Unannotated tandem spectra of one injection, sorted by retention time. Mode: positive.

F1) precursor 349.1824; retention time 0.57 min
85.0866:1 97.0502:1 131.0691:1 132.0791:1 183.1025:1 190.9622:1 197.1312:1 198.1487:1 211.0861:1 240.1281:1 264.9989:1 274.1374:1 281.1018:1 302.1130:1 304.1209:1 306.0543:1 347.1713:11 349.1823:100

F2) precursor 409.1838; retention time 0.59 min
349.1833:13 407.1880:73 409.1815:100

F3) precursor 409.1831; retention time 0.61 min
349.1802:8 407.1886:88 409.1842:100

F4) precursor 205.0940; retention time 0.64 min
118.0643:2 130.0643:2 142.0663:2 144.0806:4 146.0593:17 159.0870:3 163.0271:3 181.9414:2 182.0695:2 183.0750:5 188.0694:50 189.0723:4 205.0907:100

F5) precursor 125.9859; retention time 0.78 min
84.9600:100 97.9946:9 120.9795:9 125.9874:12

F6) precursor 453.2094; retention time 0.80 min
393.2083:15 451.2136:100 453.2124:88

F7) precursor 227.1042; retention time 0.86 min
117.0368:6 119.0017:5 135.9476:10 139.0515:9 149.0940:8 161.0659:14 163.0266:7 163.9408:10 181.0405:7 181.9487:12 182.0464:7 183.0807:6 184.0753:8 184.9672:14 203.8888:6 205.0718:6 207.0541:11 227.1045:100

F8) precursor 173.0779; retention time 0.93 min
84.9598:100 128.0199:11 128.0893:10 136.9440:9 137.0975:9 144.0010:14 149.9414:6 154.9841:4 167.9502:13 173.0765:29

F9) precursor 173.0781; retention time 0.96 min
84.9609:100 102.9696:15 107.9474:17 120.9798:12 125.9839:9 128.1092:13 128.9821:13 130.9621:11 143.9983:16 145.0672:15 149.0105:5 150.0128:16 156.9731:15 167.9503:29 173.0785:88

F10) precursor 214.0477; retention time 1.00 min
81.0761:28 84.9381:18 84.9598:98 84.9988:25 125.9883:57 139.0746:20 141.9591:18 143.9854:25 159.9641:22 162.0068:100 168.0855:61 168.9303:24 172.0733:25 181.0478:21 186.9319:22 196.9234:19 203.0536:32 214.0502:66

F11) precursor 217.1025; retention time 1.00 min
89.0562:6 111.0428:6 142.1272:9 144.0792:49 147.9999:9 155.0699:10 157.0634:5 166.0046:6 169.0653:8 173.0778:18 193.9650:11 199.1114:9 217.1056:100

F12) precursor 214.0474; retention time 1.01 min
84.9596:100 113.0217:15 126.0625:13 128.0821:15 143.9955:37 151.9229:11 161.1113:14 162.0053:10 168.0920:24 169.0817:10 184.9062:20 185.9245:10 214.0445:12

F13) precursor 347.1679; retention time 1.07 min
94.0630:6 131.0715:16 164.0839:7 180.9902:6 192.8893:5 211.0529:5 213.9929:6 230.0650:5 231.9448:7 248.1396:5 253.0582:6 270.2438:9 307.0374:9 319.1319:6 320.1447:5 330.1276:8 345.2418:5 347.1687:100

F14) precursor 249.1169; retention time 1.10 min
84.9581:10 115.0356:10 119.0025:22 132.9573:11 145.0189:12 148.0584:14 174.0740:12 180.9815:23 181.0394:22 183.0794:13 189.0518:14 205.0332:11 207.0499:18 220.9858:6 225.0720:17 227.1096:16 239.0873:14 249.1195:100

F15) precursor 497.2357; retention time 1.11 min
437.2359:19 495.2386:100 497.2363:84

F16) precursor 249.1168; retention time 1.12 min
137.0138:5 142.0581:5 143.0724:7 145.0132:5 160.0756:3 161.0661:9 174.0489:5 189.0382:4 212.1578:6 215.8790:7 221.0659:8 221.0971:8 225.0579:3 227.0963:6 249.1200:100

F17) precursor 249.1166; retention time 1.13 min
89.0577:8 105.0683:9 147.0513:8 163.0265:7 174.0758:12 175.0907:9 175.9776:7 176.1499:8 181.0390:8 188.1020:7 189.0508:10 196.0817:9 207.0495:9 224.9867:8 227.0992:11 232.0961:8 233.0295:8 249.1177:100

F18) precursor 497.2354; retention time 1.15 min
437.2350:11 438.2346:4 495.2415:100 497.2377:64

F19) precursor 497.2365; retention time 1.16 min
393.2096:4 437.2321:10 438.2354:4 495.2432:88 497.2345:100

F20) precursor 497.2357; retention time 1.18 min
437.2373:9 495.2426:100 497.2364:88

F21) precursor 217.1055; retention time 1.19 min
111.0421:9 112.9863:14 126.1450:10 129.0493:16 132.9883:16 144.0807:10 159.0285:11 159.9510:9 162.0039:9 217.1056:100

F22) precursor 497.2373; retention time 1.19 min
437.2397:14 438.2403:4 495.2399:100 497.2359:90

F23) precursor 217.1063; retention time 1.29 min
89.0565:12 172.0192:15 173.0746:11 204.9532:13 215.0790:7 217.1056:100

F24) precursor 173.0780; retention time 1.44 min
84.9603:43 85.9622:14 89.9614:12 102.9450:11 102.9708:9 118.9415:9 120.9775:11 125.9664:7 127.0817:9 135.9642:11 143.9931:21 162.0081:10 173.0791:100

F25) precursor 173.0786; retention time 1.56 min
84.9594:44 86.9479:15 95.0830:12 102.9715:25 116.9688:13 125.9617:11 127.0743:15 129.0400:15 131.0901:11 145.0024:17 145.0734:12 150.0136:14 161.0818:12 162.0052:16 162.0829:17 162.9567:13 166.9905:10 173.0765:100

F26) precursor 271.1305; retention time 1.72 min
88.0767:16 89.0571:12 107.0898:15 142.0366:10 143.0017:8 163.0256:18 207.0586:7 228.9230:7 233.0623:8 243.0502:10 253.1775:3 266.9183:10 269.1778:10 271.1283:100

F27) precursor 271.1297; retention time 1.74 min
88.1129:8 109.1011:13 137.0449:9 148.0538:12 154.8985:9 189.0471:9 210.9205:10 227.1034:8 233.0751:8 240.1130:10 247.0905:11 249.1188:10 251.0787:10 252.0786:8 254.2490:10 264.8279:8 265.1151:9 271.1300:100

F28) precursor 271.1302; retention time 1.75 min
155.0022:8 160.0542:6 161.0636:13 163.0304:5 181.0376:5 182.0402:5 183.0764:22 189.0533:10 198.0930:5 199.0593:4 203.8785:4 227.1024:6 233.0692:6 246.9228:4 249.1150:5 251.0813:10 252.1520:4 271.1285:100

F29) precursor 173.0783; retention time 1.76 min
84.9595:100 85.9634:11 98.0909:5 102.9689:19 103.9481:14 120.9860:14 125.9838:13 134.9389:9 136.9421:11 145.0014:15 155.1115:8 159.0855:16 162.0060:21 173.0793:59

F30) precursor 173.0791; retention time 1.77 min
84.9602:89 86.0567:18 100.0781:20 102.9667:31 120.9781:16 125.9855:17 131.0697:8 138.9931:11 143.9983:20 145.0144:8 145.0727:38 147.0710:13 149.9415:18 150.0206:14 150.0764:40 154.0867:20 163.0086:16 173.0755:100

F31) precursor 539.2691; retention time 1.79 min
286.9271:2 334.0972:3 357.2073:4 363.1665:4 399.8238:2 403.0450:3 407.1881:3 423.9799:3 438.1676:3 453.1019:3 463.2498:2 465.8549:3 476.8969:3 481.2635:18 482.2451:3 488.0026:5 503.2427:2 539.2699:100

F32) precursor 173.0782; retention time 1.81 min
84.9589:100 97.9918:22 102.9696:41 103.9536:9 115.9951:15 118.8640:23 128.9885:12 145.0742:13 149.9387:8 150.0145:12 153.9571:9 154.0215:10 154.9675:10 162.0082:26 167.9742:10 173.0805:65

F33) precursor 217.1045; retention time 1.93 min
87.0453:5 95.0879:6 125.9793:6 133.9273:10 143.9955:8 147.0095:9 169.9489:5 174.9586:7 192.9916:8 194.1357:3 199.0928:5 214.9323:7 215.0918:12 217.1034:100

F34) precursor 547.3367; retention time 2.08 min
89.0598:81 90.0620:13 133.0856:100 139.0766:8 175.0956:12 177.1110:43 229.1564:8 238.9014:8 265.1583:9 272.9903:8 309.1897:14 327.1987:8 406.2018:10 412.0544:10 493.8383:9 503.3087:8 515.9923:9 547.3387:12

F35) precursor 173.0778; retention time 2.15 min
84.9601:63 97.9923:21 102.9662:12 109.1071:18 122.0199:25 125.9891:19 143.9745:21 143.9947:25 149.9298:5 150.0138:21 162.0102:15 168.0232:19 173.0751:100

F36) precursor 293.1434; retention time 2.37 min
89.0578:9 161.0647:4 163.0258:14 181.0398:7 183.0779:4 184.1396:4 189.0442:7 191.0936:4 207.0526:16 211.0264:4 225.0654:5 227.1092:4 229.0534:4 233.0712:11 251.0793:14 252.0862:7 277.0971:11 293.1425:100

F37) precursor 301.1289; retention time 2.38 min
87.0420:19 96.0919:28 102.0627:17 102.0949:18 135.1206:21 146.0401:18 147.0395:100 159.0518:36 160.0449:32 182.0594:71 193.1377:21 204.0724:54 205.0164:50 205.0818:20 216.1275:26 223.0298:31 227.1368:21 293.0711:26

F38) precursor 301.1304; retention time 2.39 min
143.0934:19 147.0371:85 154.0722:24 160.0424:59 178.9969:100 182.0603:20 185.1325:22 196.0018:24 204.0732:56 205.0168:56 222.0225:31 226.0799:29 231.0311:27 248.0368:27 250.0416:29 257.1121:22 292.0630:49 293.0684:70

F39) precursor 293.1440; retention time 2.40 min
139.0562:4 144.0793:6 144.1040:2 145.0168:5 153.0657:4 161.0623:5 163.0276:17 174.0713:6 181.0360:8 207.0540:15 218.1000:3 225.0614:4 233.0465:3 233.0777:3 249.1151:3 251.0796:13 277.0909:6 293.1428:100

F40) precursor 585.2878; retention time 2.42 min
525.2887:6 583.2933:91 585.2888:100

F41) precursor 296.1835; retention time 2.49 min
80.0549:15 89.0595:100 102.0672:28 107.0693:5 124.0809:24 133.0853:62 134.0898:5 142.0923:5 155.0999:11 177.1128:13

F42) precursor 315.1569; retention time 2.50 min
89.0584:4 145.0154:5 161.0664:7 163.0268:8 174.0728:4 181.0394:11 183.0768:3 189.0425:4 190.0449:3 196.0852:5 207.0550:15 225.0645:7 233.0713:6 251.0799:20 252.0836:4 277.0972:11 293.1423:7 315.1563:100

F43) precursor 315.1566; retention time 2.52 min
89.0596:6 133.0842:6 145.0153:4 161.0623:3 163.0269:12 174.0694:2 182.0692:2 183.0777:2 184.1135:2 189.0416:3 196.0796:2 207.0567:17 221.1406:2 233.0670:4 251.0799:20 271.1295:3 277.0932:3 315.1560:100

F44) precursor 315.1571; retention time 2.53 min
80.0537:8 89.0588:15 102.0662:8 107.0464:4 122.0621:3 123.0464:4 133.0867:6 161.0642:4 177.1110:7 181.0385:4 207.0551:12 208.9872:3 216.0451:3 217.1022:3 251.0791:10 277.0957:6 305.1642:3 315.1582:100

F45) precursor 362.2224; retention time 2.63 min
80.0552:21 87.0427:6 89.0594:96 102.0673:27 124.0805:7 131.0686:5 133.0855:100 146.0929:6 155.0992:16 177.1116:24 178.1168:6 221.1345:7

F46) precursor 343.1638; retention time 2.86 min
81.0747:5 117.0748:9 122.0998:4 133.0658:6 137.1011:6 149.0968:4 154.1419:4 161.0832:5 206.0811:9 209.1100:5 237.0724:4 280.1882:5 286.1205:4 307.1573:5 332.1470:6 341.1414:7 341.1860:14 343.1664:100

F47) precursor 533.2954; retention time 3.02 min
89.0582:4 117.0725:3 121.1006:3 133.0863:8 145.1022:4 155.0695:4 169.0948:3 276.1304:3 279.2299:3 299.0958:4 325.1656:3 331.1706:3 363.1539:4 513.2701:3 530.3572:4 531.2028:6 531.2620:3 533.2928:100

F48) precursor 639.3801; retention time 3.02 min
199.1325:11 211.1238:10 270.1357:9 285.1599:34 301.1554:23 329.1469:14 343.1644:19 344.1734:57 345.1752:12 408.2188:9 468.2486:100 469.2548:25 470.2506:9 593.3342:90 594.3339:41 636.3666:20 637.3732:12 639.3747:26

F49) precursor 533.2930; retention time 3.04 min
81.0686:5 89.0597:6 97.1015:4 107.0846:4 123.1181:5 130.0645:3 169.0995:3 177.0892:4 177.1124:4 226.1604:3 242.1290:4 259.1577:3 294.0834:3 299.0633:3 331.1798:3 347.2152:4 531.2712:8 533.2936:100

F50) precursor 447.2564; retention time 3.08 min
128.0715:6 131.0741:1 161.1328:1 182.1158:1 238.0732:1 249.1671:1 251.1848:1 255.2183:2 280.1465:1 331.1680:2 427.1782:1 428.3153:4 430.3332:20 431.3322:8 445.1734:1 445.2204:2 445.2452:2 447.2573:100

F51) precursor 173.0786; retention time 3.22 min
88.0115:12 107.9507:10 129.0652:17 131.9711:10 142.0767:4 149.9822:8 150.0089:23 153.9827:10 153.9952:10 155.9608:9 158.0600:5 160.0624:11 166.0044:5 173.0782:100

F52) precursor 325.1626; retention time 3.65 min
81.0544:5 81.0719:14 109.0977:7 119.0839:5 123.1187:12 124.1177:5 133.0822:9 185.0243:5 190.1550:5 226.1759:5 244.1541:5 259.8973:6 263.1648:23 265.1426:19 267.1259:5 304.1308:7 323.1792:64 325.1649:100

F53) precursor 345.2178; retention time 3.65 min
145.0664:6 146.0616:11 147.0565:10 170.0615:6 172.0380:5 183.0684:5 184.0750:9 185.0706:12 189.0388:7 198.0833:5 219.0751:12 284.2024:15 285.1980:28 286.2032:5 343.1312:21 343.1643:6 343.2153:11 345.2173:100

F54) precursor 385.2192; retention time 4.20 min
81.0723:1 82.0733:1 149.1024:1 193.1517:1 203.1788:1 205.0948:1 209.1573:1 213.1720:1 215.1204:1 227.2065:2 294.2106:1 295.2064:1 301.2554:1 342.2183:2 348.2349:1 382.1208:1 383.1016:1 385.2198:100

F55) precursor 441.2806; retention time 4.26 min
89.0587:13 98.9835:5 133.0893:6 147.1161:5 155.0089:4 177.1118:12 216.0627:4 268.2620:13 283.1760:10 299.2583:100 300.2627:13 379.2155:14 423.3313:6 439.2291:45

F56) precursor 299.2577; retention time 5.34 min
81.0702:17 83.0854:28 95.0846:22 97.1011:53 99.0795:39 109.1011:22 111.0809:14 111.1136:13 123.1176:20 149.1334:13 193.1577:17 240.2319:15 245.2263:31 253.2531:40 254.2589:14 263.2360:32 281.2487:28 299.2554:100

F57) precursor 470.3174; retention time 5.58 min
83.0844:4 89.0601:10 95.0850:4 144.0755:4 239.2402:6 283.2630:100 284.2658:21

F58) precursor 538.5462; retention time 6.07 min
283.3233:100 284.3270:19 311.3621:5 521.5175:5

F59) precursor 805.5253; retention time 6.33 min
227.1988:2 255.2334:1 311.2916:4 312.3009:3 495.2419:2 496.2372:1 523.2123:1 747.5205:2 748.5273:1 784.5513:1 801.5736:2 802.5876:2 803.1850:1 803.5145:17 805.5266:100

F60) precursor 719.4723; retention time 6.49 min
171.1381:14 227.1981:14 717.4761:100 719.4716:74

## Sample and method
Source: Homo sapiens
MS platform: maXis
Run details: treatment: diet with fewer than 10 types of plants; method: maXis QTOF LC-MS
Project: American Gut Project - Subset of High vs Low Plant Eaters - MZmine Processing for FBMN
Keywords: Metabolomics, Feature Based Molecular Networking
